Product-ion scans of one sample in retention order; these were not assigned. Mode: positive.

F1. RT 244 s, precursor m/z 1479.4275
708.2188: 3; 707.2171: 9; 370.1220: 4; 369.1181: 20; 351.1082: 3; 339.1073: 4; 287.0541: 10; 208.0685: 13; 207.0649: 100; 177.0538: 29

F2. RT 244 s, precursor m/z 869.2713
778.1639: 3; 369.1197: 17; 351.1089: 13; 339.1058: 8; 321.0979: 8; 208.0669: 13; 207.0652: 100; 178.0586: 5; 177.0540: 27; 175.0390: 11

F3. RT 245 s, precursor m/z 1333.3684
707.2147: 8; 465.1079: 10; 449.1003: 5; 369.1199: 17; 339.1091: 9; 209.0713: 7; 208.0708: 11; 207.0645: 100; 177.0549: 30

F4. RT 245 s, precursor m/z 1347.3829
737.2276: 4; 449.1069: 3; 370.1210: 2; 369.1184: 14; 351.1077: 3; 287.0552: 4; 208.0686: 11; 207.0651: 100; 175.0384: 4

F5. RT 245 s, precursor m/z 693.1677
569.1271: 8; 487.0540: 8; 425.0749: 6; 407.0659: 7; 388.0923: 17; 365.0532: 8; 287.0542: 23; 208.0663: 10; 207.0651: 100; 175.0392: 25

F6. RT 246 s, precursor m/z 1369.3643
1369.3672: 100; 1207.3109: 10; 923.2891: 4; 922.2658: 13; 921.2656: 34; 759.2050: 4; 509.1357: 4; 287.0547: 6; 208.0676: 5; 207.0651: 49

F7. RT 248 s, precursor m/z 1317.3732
707.2180: 7; 449.1081: 6; 369.1173: 14; 351.1089: 4; 339.1071: 9; 208.0685: 12; 207.0647: 100; 178.0580: 7; 177.0544: 59; 175.0379: 6

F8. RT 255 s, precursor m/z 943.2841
943.2823: 22; 721.2244: 8; 720.2192: 41; 719.2152: 100; 355.1183: 5; 325.1048: 5; 321.0948: 5; 201.0535: 3; 179.0701: 3; 177.0541: 22

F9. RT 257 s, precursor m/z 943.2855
943.2820: 27; 721.2119: 9; 720.2161: 38; 719.2145: 100; 553.1501: 35; 355.1184: 10; 321.0968: 7; 207.0666: 16; 179.0681: 6; 177.0532: 24

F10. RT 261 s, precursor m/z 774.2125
554.1556: 17; 553.1528: 100; 369.1174: 8; 351.1082: 7; 331.0991: 3; 329.0836: 4; 225.0751: 6; 208.0681: 8; 207.0649: 69; 175.0390: 6

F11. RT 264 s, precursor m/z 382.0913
261.0294: 20; 237.0279: 30; 219.0170: 60; 207.0647: 50; 201.0060: 87; 177.0540: 100; 175.0377: 54; 158.9962: 22; 147.0433: 21; 145.0281: 64

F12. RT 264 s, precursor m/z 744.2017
524.1449: 19; 523.1425: 100; 339.1074: 10; 329.0854: 11; 321.0973: 8; 199.0369: 4; 195.0655: 6; 178.0579: 8; 177.0543: 67; 145.0279: 3

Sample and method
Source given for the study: food metagenome
Mass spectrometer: maXis
Preparation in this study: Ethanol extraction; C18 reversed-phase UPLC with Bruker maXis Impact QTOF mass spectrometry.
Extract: ethanol
Method: C18 RP-UPLC, Bruker maXis Impact QTOF
Material: food
Project: ONR - Human Diet - QTOF
Accession: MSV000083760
